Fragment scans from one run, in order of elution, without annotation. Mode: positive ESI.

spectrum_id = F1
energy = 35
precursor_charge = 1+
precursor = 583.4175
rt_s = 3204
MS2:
207.174	4
209.146	5
221.114	19
247.211	5
248.977	4
287.210	4
375.290	8
377.161	6
385.336	4
399.352	8
425.316	10
491.357	100
547.608	6
565.438	41
$$$$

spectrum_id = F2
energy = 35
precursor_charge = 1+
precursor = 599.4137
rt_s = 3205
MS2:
207.210	4
209.167	3
221.194	12
237.206	5
281.205	7
299.185	4
364.218	4
377.135	5
415.286	5
441.287	7
493.341	4
507.387	100
563.460	6
581.483	27
$$$$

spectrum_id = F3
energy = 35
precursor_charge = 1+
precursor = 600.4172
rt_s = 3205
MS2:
207.177	6
209.195	6
221.170	17
233.174	7
359.222	6
365.346	6
377.253	8
441.378	10
489.378	6
507.294	100
508.370	43
563.390	14
581.375	57
582.371	21
$$$$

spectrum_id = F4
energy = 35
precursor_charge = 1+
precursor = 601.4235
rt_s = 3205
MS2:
221.174	12
222.167	7
282.245	4
300.274	5
365.298	5
378.315	6
392.366	5
442.379	6
507.507	29
508.377	100
509.440	17
564.358	12
582.389	65
583.399	16
$$$$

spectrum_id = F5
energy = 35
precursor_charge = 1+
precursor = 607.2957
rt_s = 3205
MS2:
547.293	100
548.281	27
575.300	6
$$$$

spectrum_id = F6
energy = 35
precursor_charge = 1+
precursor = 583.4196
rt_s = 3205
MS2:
209.075	5
221.144	20
247.148	6
375.403	9
377.320	7
385.278	8
399.213	8
409.451	5
425.417	13
477.361	6
491.310	100
509.418	5
547.344	8
565.373	41
$$$$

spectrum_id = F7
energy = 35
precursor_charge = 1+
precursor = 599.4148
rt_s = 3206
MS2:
207.247	4
209.202	4
221.179	16
281.263	7
299.247	4
364.260	4
391.235	7
415.314	5
441.354	7
489.382	5
493.424	4
507.302	100
563.520	8
581.433	31
$$$$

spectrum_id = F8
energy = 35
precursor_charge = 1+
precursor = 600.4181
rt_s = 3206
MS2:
209.206	5
221.040	20
222.169	5
233.202	5
281.154	6
377.241	6
391.421	6
441.261	10
493.349	7
507.337	100
508.372	39
563.390	7
581.418	51
582.415	24
$$$$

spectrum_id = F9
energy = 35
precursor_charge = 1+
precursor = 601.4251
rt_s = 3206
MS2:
207.231	5
221.172	12
222.217	7
233.144	4
365.235	5
378.308	6
392.345	6
442.348	7
507.313	21
508.344	100
509.474	15
564.374	12
582.357	67
583.440	18
$$$$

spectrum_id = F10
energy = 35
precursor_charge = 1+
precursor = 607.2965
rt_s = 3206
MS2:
395.243	5
547.292	100
548.288	28
575.277	7
$$$$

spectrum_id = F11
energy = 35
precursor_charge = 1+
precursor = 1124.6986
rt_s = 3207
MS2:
994.606	7
995.634	8
1037.626	3
1038.605	4
1065.678	80
1066.647	100
1067.604	4
1096.731	4
1105.593	18
1106.647	26
$$$$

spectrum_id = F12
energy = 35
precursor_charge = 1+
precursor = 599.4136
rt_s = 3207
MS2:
209.145	5
221.233	16
233.270	5
281.251	5
299.191	5
364.316	5
391.307	4
415.180	6
441.439	6
489.459	6
493.335	5
507.422	100
563.381	7
581.420	29
$$$$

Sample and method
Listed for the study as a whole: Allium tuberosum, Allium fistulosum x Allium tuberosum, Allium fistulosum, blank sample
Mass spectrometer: LTQ-FT (Thermo Fisher Scientific)
Run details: tissue: leaf; cultivar: Kinumidori; organism: Allium tuberosum
Data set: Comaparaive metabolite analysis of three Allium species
